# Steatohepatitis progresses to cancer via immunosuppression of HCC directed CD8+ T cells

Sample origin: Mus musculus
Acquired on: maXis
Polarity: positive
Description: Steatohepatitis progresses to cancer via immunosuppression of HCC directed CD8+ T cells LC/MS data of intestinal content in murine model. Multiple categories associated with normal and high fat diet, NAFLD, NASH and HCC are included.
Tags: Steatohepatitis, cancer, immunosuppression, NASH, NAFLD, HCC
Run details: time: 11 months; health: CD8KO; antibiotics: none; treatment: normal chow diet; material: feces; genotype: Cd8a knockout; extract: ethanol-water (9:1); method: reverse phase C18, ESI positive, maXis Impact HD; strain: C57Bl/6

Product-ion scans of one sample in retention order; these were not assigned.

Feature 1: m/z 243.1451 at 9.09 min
strong (>30%): 197.122 206.129 208.124 221.120 243.146
medium (5-30%): 79.053 81.072 130.993 133.093 149.017 161.136 167.025 175.104 193.163 202.111 203.979 221.153 226.094

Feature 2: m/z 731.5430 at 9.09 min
strong (>30%): 184.075 377.268
medium (5-30%): 243.147 374.259 374.758 378.272 551.396 551.902
weak (<5%): 375.265

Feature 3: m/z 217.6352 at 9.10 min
strong (>30%): 131.001 149.014 167.026 197.122 206.122
medium (5-30%): 81.073 95.087 101.875 123.118 133.094 135.004 168.011 191.192 197.097 198.124 207.143 215.131 216.107

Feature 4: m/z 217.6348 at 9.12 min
strong (>30%): 149.013 167.025 197.122 206.128
medium (5-30%): 95.086 97.103 109.100 121.102 131.001 133.001 149.145 203.140 215.129
weak (<5%): 81.070 99.082 105.070 168.021 183.106

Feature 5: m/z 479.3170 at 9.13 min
strong (>30%): 479.313
medium (5-30%): 89.060 120.069 133.088 145.100 195.128 308.334 309.324 363.302 477.343
weak (<5%): 104.070 125.006 159.110 187.038 190.129 327.182 477.259 477.294

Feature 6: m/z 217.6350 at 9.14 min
strong (>30%): 95.086 131.002 149.014 167.023 197.120 206.128
medium (5-30%): 81.069 83.049 112.991 117.070 122.110 129.155 133.103 153.008 193.157 198.121 215.134 216.121

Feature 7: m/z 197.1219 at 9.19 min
strong (>30%): 81.070 131.002 149.011 167.025 197.124
medium (5-30%): 83.089 93.070 95.086 97.064 109.101 119.002 124.121 125.096 138.133 150.087 151.113 167.002 170.999

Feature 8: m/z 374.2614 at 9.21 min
strong (>30%): 337.206 374.262
medium (5-30%): 131.003 149.016 263.238 319.198 338.213
weak (<5%): 95.082 109.102 123.116 167.026 197.120 206.132 245.226 264.241 320.207 355.223 355.294

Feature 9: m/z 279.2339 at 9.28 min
strong (>30%): 279.237
medium (5-30%): 81.070 82.072 95.086 96.088 109.098 123.118 135.114 137.140 145.094 147.112 165.134 209.160 223.167 243.209 257.144 261.217 263.228

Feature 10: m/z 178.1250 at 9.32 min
strong (>30%): 178.126
medium (5-30%): 91.053 119.050 149.016 153.099 161.065 165.092 167.022

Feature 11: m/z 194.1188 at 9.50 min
strong (>30%): 131.008 131.967 133.993 135.042 149.014 159.115 179.182

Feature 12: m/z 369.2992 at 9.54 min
strong (>30%): 369.299
medium (5-30%): 107.084 173.091 176.053 181.016 321.253 328.883 351.188
weak (<5%): 97.097 157.016 184.078 214.099 263.240 325.064 327.164 348.151 350.178 350.262

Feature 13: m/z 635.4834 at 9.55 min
strong (>30%): 633.472 635.484
medium (5-30%): 275.134 319.220 319.916 328.220 336.226 337.239 338.248 381.023 624.321 632.391 632.472 633.347 633.876
weak (<5%): 104.072 139.050 226.128

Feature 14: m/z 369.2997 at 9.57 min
strong (>30%): 369.297
medium (5-30%): 129.132 133.102 156.078 189.170 237.098 273.140 281.127 296.922 309.294 311.297 329.168 339.998 349.653 352.357
weak (<5%): 189.856 350.254 367.288

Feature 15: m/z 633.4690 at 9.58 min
strong (>30%): 633.469
weak (<5%): 106.064 163.091 209.166 246.156 297.248 327.185 337.185 337.241 408.294 440.368 472.927 521.655 539.421 587.836 606.387 616.387 630.477

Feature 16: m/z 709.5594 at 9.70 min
strong (>30%): 353.269 379.284
medium (5-30%): 354.271 363.266 363.770 380.287
weak (<5%): 184.073 349.275 377.278

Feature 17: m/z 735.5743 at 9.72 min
strong (>30%): 184.075 379.284
medium (5-30%): 376.274 380.286 735.577
weak (<5%): 376.777

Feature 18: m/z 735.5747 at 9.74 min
strong (>30%): 184.075 379.284
medium (5-30%): 376.277 380.288 735.571
weak (<5%): 381.289

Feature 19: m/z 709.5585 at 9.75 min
strong (>30%): 353.268 379.284
medium (5-30%): 354.274 380.287

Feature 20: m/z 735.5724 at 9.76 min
strong (>30%): 184.075 379.284
medium (5-30%): 185.077 380.287 735.573

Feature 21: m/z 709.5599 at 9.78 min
strong (>30%): 353.267 379.284
medium (5-30%): 349.273 354.272 380.288
weak (<5%): 355.285 707.480

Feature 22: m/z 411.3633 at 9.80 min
strong (>30%): 411.369
medium (5-30%): 109.102 121.105 126.035 175.149 177.131 177.163 203.171 207.175 217.198 223.046 229.199 272.239 337.203 338.213 363.269 409.253 409.341

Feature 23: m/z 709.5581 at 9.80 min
strong (>30%): 353.268 379.284
medium (5-30%): 349.273 350.275 354.273 380.285

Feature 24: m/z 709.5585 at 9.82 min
strong (>30%): 353.267 379.283 380.289
medium (5-30%): 349.271 350.277 354.271

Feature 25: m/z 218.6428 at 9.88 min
strong (>30%): 83.086 149.014 207.134
medium (5-30%): 104.989 111.120 112.990 126.141 130.999 133.932 136.106 137.131 167.021 196.118 197.125 198.137 216.138 217.105

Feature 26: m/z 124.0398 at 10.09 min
strong (>30%): 124.040 124.088
medium (5-30%): 123.056 123.093

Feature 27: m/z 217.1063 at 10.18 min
strong (>30%): 217.106
medium (5-30%): 125.092 130.999 135.924 151.942 167.027

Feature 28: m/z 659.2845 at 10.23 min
strong (>30%): 659.286
weak (<5%): 131.068 199.178 218.082 238.264 295.154 363.237 387.752 474.276 529.353 583.240 629.566 632.033 639.313 656.468 656.519 657.431 657.469

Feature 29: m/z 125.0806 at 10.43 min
strong (>30%): 117.963 125.080
medium (5-30%): 80.048 84.961 107.060 110.023

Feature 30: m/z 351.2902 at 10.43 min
strong (>30%): 351.287
medium (5-30%): 125.094 136.053 145.104 160.913 165.974 166.091 170.078 179.147 249.193 295.206 349.235 349.277
weak (<5%): 176.066 269.160

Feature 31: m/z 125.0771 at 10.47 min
strong (>30%): 125.076
medium (5-30%): 116.973

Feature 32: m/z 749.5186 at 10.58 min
strong (>30%): 184.076 749.517
medium (5-30%): 124.997 140.074 284.169 365.270 391.287 395.285 435.274 435.297 466.288 496.340 584.422 664.511 697.470 746.556 746.603 747.574

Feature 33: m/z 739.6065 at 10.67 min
strong (>30%): 184.075 381.299
medium (5-30%): 185.078 382.302 383.305 736.572
weak (<5%): 735.573

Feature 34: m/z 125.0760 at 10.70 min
strong (>30%): 84.960 96.043 115.959

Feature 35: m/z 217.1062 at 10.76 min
strong (>30%): 217.106
medium (5-30%): 149.024 167.027 192.131 200.980

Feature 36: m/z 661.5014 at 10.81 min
strong (>30%): 337.239 661.503
medium (5-30%): 338.244 347.258 659.492
weak (<5%): 152.902 186.077 225.191 252.099 270.994 317.259 337.317 348.264 373.221 495.282 520.478 658.449 659.572

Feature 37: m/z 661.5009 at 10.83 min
strong (>30%): 337.237 661.503
medium (5-30%): 338.239 347.255 348.261 530.468 659.489
weak (<5%): 339.240 521.291 658.360

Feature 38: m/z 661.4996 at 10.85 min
strong (>30%): 337.233 661.498
medium (5-30%): 162.996 184.082 216.066 338.240 347.254 348.267 445.281 520.473 524.489 658.472 659.474
weak (<5%): 148.120 210.219 329.021 506.341 641.524

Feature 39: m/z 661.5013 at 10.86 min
strong (>30%): 216.064 337.239 661.502
medium (5-30%): 121.101 123.121 151.078 184.075 250.257 277.851 279.231 305.262 338.233 373.245 375.668 504.481 524.497 659.348 659.458

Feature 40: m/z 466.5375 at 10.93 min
strong (>30%): 466.533
medium (5-30%): 334.014 436.840 464.427
weak (<5%): 155.011 163.044 187.009 223.061 261.209 263.067 300.296 330.841 342.312 405.303 412.786 422.358 427.308 450.088

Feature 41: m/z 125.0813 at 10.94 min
strong (>30%): 83.059 84.042 115.966

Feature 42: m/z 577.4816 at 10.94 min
strong (>30%): 577.486
medium (5-30%): 81.071 95.087 109.101 133.103 177.121
weak (<5%): 150.134 153.080 187.011 199.925 201.161 209.002 382.232 397.384 435.314 559.464 575.068 575.369

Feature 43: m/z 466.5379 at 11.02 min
strong (>30%): 466.536
weak (<5%): 221.193 242.295 280.207 281.181 295.966 313.275 316.191 338.293 361.770 368.225 391.247 393.957 419.742 434.229 440.851 464.425 464.788

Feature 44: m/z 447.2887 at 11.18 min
strong (>30%): 447.285
medium (5-30%): 183.042 229.151 244.752 445.231 445.358
weak (<5%): 184.076 187.040 203.105 230.150 231.150 343.293 423.307 430.366 444.243 444.527 445.294 445.403

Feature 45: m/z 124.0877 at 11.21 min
strong (>30%): 124.039 124.087
medium (5-30%): 123.057 123.093
weak (<5%): 122.963 123.982

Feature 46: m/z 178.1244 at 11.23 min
strong (>30%): 178.126
medium (5-30%): 109.076 119.049 136.093 137.106 152.074
weak (<5%): 104.047 120.052 120.961 135.930 137.932

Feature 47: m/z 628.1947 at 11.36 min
strong (>30%): 223.066 225.045 299.061 355.073 371.103 372.101 373.099
medium (5-30%): 227.040 267.002 281.054 285.008 297.085 300.065 301.067 356.071 357.067 359.027 445.120

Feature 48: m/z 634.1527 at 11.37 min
strong (>30%): 634.152
medium (5-30%): 123.122 227.044 242.011 268.003 286.011 287.013 299.090 301.078 357.063 371.105 372.106 373.099 374.109 448.124 494.491 631.467 632.468

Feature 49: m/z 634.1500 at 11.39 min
strong (>30%): 494.502 634.156
medium (5-30%): 84.044 184.081 226.048 227.040 300.066 302.061 319.315 353.148 358.069 373.097 374.102 375.096 447.119 631.379 631.461 632.563

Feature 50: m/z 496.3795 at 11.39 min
strong (>30%): 496.378
medium (5-30%): 184.077 215.127 255.161 372.259 424.815 436.323 452.323 494.570
weak (<5%): 202.127 228.149 286.219 300.240 331.219 340.190 396.243 412.290 481.400

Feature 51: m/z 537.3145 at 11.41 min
strong (>30%): 537.311
weak (<5%): 87.044 119.140 133.100 137.064 160.974 187.106 189.074 234.184 277.964 332.829 384.181 442.308 444.888 470.326 520.801 534.407 535.291

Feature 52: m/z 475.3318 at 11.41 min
strong (>30%): 258.186
medium (5-30%): 177.083 197.125 198.098 215.135 217.037 228.143 243.179 258.065 259.191 260.185 347.180 366.725 453.269 472.383 473.324 473.358 475.336

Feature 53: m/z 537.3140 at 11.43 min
strong (>30%): 537.307
medium (5-30%): 111.118 116.071 164.916 165.093 184.073 284.008 300.311 338.271 339.102 376.366 400.289 402.784 419.266 535.286 535.388
weak (<5%): 284.296 289.222

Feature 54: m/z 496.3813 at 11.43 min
strong (>30%): 496.385
medium (5-30%): 102.071 211.082 249.108 254.155 279.254 284.211 287.944 294.234 300.235 324.233 341.716 356.195 368.909 398.273 431.273 493.560 494.567

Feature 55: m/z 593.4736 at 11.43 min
strong (>30%): 593.478
medium (5-30%): 95.087 184.064 237.104 256.021 266.996 279.242 321.242 354.060 355.070 402.261 435.315 450.796 512.032 574.522 590.444 591.140 591.353

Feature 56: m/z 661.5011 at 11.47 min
strong (>30%): 661.502
weak (<5%): 206.085 207.099 217.998 250.255 279.234 325.787 338.176 344.205 354.266 406.222 495.262 522.485 524.309 592.883 658.464 659.448 659.500

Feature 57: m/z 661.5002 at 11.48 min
strong (>30%): 661.500
weak (<5%): 137.108 138.064 188.139 197.126 247.836 262.192 262.230 330.165 336.294 379.308 481.492 483.274 494.759 556.240 607.670 658.472 659.464

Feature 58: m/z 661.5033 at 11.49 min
strong (>30%): 661.502
weak (<5%): 173.016 247.834 295.078 340.047 369.262 381.197 386.337 404.351 520.902 587.322 652.045 658.378 658.462 658.535 659.383 659.433 659.491

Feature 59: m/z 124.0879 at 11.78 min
strong (>30%): 124.087
weak (<5%): 122.027

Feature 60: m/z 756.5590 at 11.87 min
strong (>30%): 184.075
medium (5-30%): 756.556
